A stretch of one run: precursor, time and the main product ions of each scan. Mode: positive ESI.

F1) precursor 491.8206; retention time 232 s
peak_mz = 89.0650 90.0690 102.0737 124.0869 133.0941 144.0856 146.1025 155.1068 166.1007 175.1077 177.1223 221.1511 251.0945 469.2748
RelativeIntensity = 68 6 12 7 100 19 6 7 9 7 47 9 6 7

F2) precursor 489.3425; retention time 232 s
peak_mz = 87.0495 89.0653 102.0733 124.0878 133.0932 144.0853 146.1040 155.1093 166.1012 177.1227 221.1511 233.0873 277.1115 469.2745
RelativeIntensity = 10 62 13 10 100 21 9 11 10 44 15 12 9 11

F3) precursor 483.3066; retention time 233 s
peak_mz = 89.0655 102.0738 124.0867 133.0942 144.0851 149.0691 177.1235 197.0217 215.0358 267.0676 285.0819 365.1475 383.1633 481.2681
RelativeIntensity = 100 17 18 97 13 15 47 16 32 12 31 20 26 21

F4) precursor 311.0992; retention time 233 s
peak_mz = 92.0554 108.0511 127.0577 141.0615 154.0703 155.0780 156.0208 156.0862 157.0893 173.0688 218.0356 230.0932 245.1182 311.0993
RelativeIntensity = 24 39 4 4 12 8 39 100 7 8 8 4 10 15

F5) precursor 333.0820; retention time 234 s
peak_mz = 95.0554 105.0400 106.0425 149.0688 150.0720 179.0125 181.0605 197.0240 215.0341 230.0862 267.0691 285.0797 331.1747 331.2281
RelativeIntensity = 2 32 2 100 12 3 6 4 10 2 2 4 1 2

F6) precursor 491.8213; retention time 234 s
peak_mz = 73.0339 80.0602 87.0493 89.0664 102.0734 124.0886 133.0936 146.1038 155.1115 177.1236 197.0243 215.0342 233.0948 285.0812
RelativeIntensity = 18 23 18 89 34 27 100 16 11 40 10 15 11 16

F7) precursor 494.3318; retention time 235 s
peak_mz = 73.0348 80.0599 87.0493 89.0654 102.0741 124.0867 133.0943 146.1028 177.1230 197.0228 215.0345 267.0730 285.0833 303.0480
RelativeIntensity = 13 18 17 100 29 19 98 12 23 11 20 20 38 12

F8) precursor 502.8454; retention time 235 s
peak_mz = 80.0600 89.0660 102.0741 124.0887 133.0949 144.0859 177.1233 215.0387 221.1528 233.0944 267.0711 285.0802 295.0666 313.0807
RelativeIntensity = 10 76 19 17 100 13 37 9 10 11 11 19 14 16

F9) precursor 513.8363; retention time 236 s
peak_mz = 89.0660 102.0739 133.0947 134.0970 144.0865 166.0994 177.1243 221.1529 233.0906 240.1265 251.0974 283.0404 303.1365 305.1546
RelativeIntensity = 80 15 100 14 19 13 41 14 25 8 11 8 9 16

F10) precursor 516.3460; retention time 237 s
peak_mz = 73.0339 80.0598 87.0493 89.0659 102.0749 124.0889 133.0947 146.1047 155.1112 177.1229 233.0923 305.1548 306.1573 318.1888
RelativeIntensity = 13 14 9 75 23 25 100 10 9 30 9 45 9 21

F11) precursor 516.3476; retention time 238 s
peak_mz = 73.0329 80.0607 89.0659 102.0738 124.0880 133.0947 177.1226 233.0943 277.1207 305.1545 306.1588 307.1698 318.1924 513.3032
RelativeIntensity = 6 7 41 17 11 38 10 11 6 100 22 7 14 8

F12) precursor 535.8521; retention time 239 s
peak_mz = 80.0608 87.0503 89.0661 102.0751 124.0886 133.0948 144.0855 146.1037 155.1097 177.1233 221.1539 277.1131 325.1449 337.1299
RelativeIntensity = 12 10 67 27 27 100 13 8 11 32 9 12 16 10

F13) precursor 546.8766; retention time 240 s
peak_mz = 87.0507 89.0662 102.0752 124.0890 133.0948 144.0878 155.1097 166.1020 177.1244 221.1525 233.0932 335.2056 337.1262 338.1308
RelativeIntensity = 5 35 7 8 45 5 5 3 20 5 13 4 100 17

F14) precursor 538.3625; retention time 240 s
peak_mz = 80.0614 87.0500 89.0659 102.0736 124.0889 133.0947 146.1019 155.1097 177.1240 277.1149 325.1472 337.1274 535.3207 536.3248
RelativeIntensity = 18 9 76 22 25 100 9 14 30 9 26 20 21 10

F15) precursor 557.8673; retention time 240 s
peak_mz = 89.0662 102.0757 124.0885 133.0945 144.0871 146.1033 151.0486 166.1007 177.1240 181.0599 221.1532 277.1144 349.1896 555.2260
RelativeIntensity = 61 10 14 100 29 7 19 13 48 7 14 15 8 7

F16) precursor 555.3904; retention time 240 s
peak_mz = 87.0509 89.0664 102.0746 124.0885 133.0949 144.0858 151.0489 166.1010 177.1235 221.1535 277.1150 325.1283 553.3395 553.3691
RelativeIntensity = 10 55 16 11 100 20 18 11 51 11 25 13 14 18

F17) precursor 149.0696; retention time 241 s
peak_mz = 77.0442 78.0494 95.0558 96.0598 105.0056 105.0418 106.0469 149.0692
RelativeIntensity = 27 2 33 2 1 100 8 14

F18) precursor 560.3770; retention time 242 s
peak_mz = 73.0344 80.0595 87.0511 89.0654 102.0745 124.0894 133.0955 134.0981 146.1038 155.1105 177.1243 221.1538 337.1273 558.3426
RelativeIntensity = 10 9 11 67 30 25 100 7 13 13 33 7 33 7

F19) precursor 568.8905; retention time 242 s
peak_mz = 80.0599 87.0508 89.0661 102.0748 124.0890 131.0796 133.0951 134.0981 144.0850 146.1041 177.1240 221.1519 285.0891 567.3387
RelativeIntensity = 7 12 67 13 13 5 100 11 11 5 46 10 6 16

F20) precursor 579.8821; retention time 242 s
peak_mz = 89.0664 102.0740 124.0895 133.0947 144.0867 146.1040 155.1104 166.1016 177.1236 188.1154 221.1530 267.1744 337.1256 366.1610
RelativeIntensity = 65 10 9 100 29 7 11 17 62 6 14 8 15 7

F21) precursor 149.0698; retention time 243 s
peak_mz = 77.0443 78.0493 95.0557 96.0596 105.0422 106.0438 149.0701
RelativeIntensity = 24 2 33 3 100 11 14

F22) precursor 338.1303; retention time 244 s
peak_mz = 95.0900 105.0410 135.0886 165.1038 179.0163 205.0633 215.0370 285.0807 295.2221 321.2437 335.2018 336.1734 336.2099 338.1293
RelativeIntensity = 30 26 27 31 25 26 100 26 34 25 27 39 40 68

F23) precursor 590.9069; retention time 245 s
peak_mz = 87.0501 89.0665 102.0738 124.0900 133.0952 144.0867 155.1121 177.1243 221.1530 337.1290 365.1580 379.1967 383.2252 589.3503
RelativeIntensity = 18 71 25 22 100 13 12 48 14 24 13 17 14 15

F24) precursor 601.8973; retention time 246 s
peak_mz = 73.0345 87.0508 89.0658 102.0755 124.0890 133.0949 144.0856 146.1042 155.1100 177.1250 221.1530 365.1590 391.2014 407.0852
RelativeIntensity = 9 12 56 21 27 100 8 10 10 31 11 14 12 11

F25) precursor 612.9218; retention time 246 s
peak_mz = 80.0613 87.0507 89.0665 102.0757 124.0898 133.0949 134.0999 144.0878 146.1029 155.1112 166.1009 177.1248 221.1549 611.3732
RelativeIntensity = 6 10 73 18 16 100 7 12 9 14 7 50 9 16

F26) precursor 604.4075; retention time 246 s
peak_mz = 80.0607 87.0484 89.0670 102.0740 113.0696 124.0894 133.0950 146.1038 155.1090 177.1244 221.1541 289.1610 365.1602 601.3696
RelativeIntensity = 8 12 76 25 8 22 100 13 9 38 7 10 25 10

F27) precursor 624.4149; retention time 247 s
peak_mz = 89.0661 102.0742 124.0897 133.0950 177.1248 393.9975 414.0026 456.0168 476.0245 478.0221 540.0425 541.0405 558.0513 622.0699
RelativeIntensity = 4 1 2 6 3 2 2 2 2 4 11 1 3 100

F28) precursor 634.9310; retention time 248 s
peak_mz = 73.0346 87.0501 89.0654 102.0747 124.0886 133.0946 144.0868 146.1033 155.1098 177.1231 221.1540 323.2008 337.1241 633.3840
RelativeIntensity = 8 11 81 14 9 100 13 10 10 46 10 10 8 7

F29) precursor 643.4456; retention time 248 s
peak_mz = 89.0659 102.0749 124.0883 133.0938 134.0992 144.0859 146.1037 149.0697 155.1083 166.1001 177.1226 188.1145 221.1518 265.1799
RelativeIntensity = 62 16 14 100 8 19 10 32 10 16 63 10 15 8

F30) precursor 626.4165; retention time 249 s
peak_mz = 87.0488 89.0660 102.0748 124.0889 133.0946 155.1073 167.0811 177.1238 221.1542 337.1246 541.0427 559.0526 623.0675 624.0726
RelativeIntensity = 6 18 14 7 41 7 6 10 4 5 9 5 100 22

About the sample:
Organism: Homo sapiens
Instrument: maXis
Preparation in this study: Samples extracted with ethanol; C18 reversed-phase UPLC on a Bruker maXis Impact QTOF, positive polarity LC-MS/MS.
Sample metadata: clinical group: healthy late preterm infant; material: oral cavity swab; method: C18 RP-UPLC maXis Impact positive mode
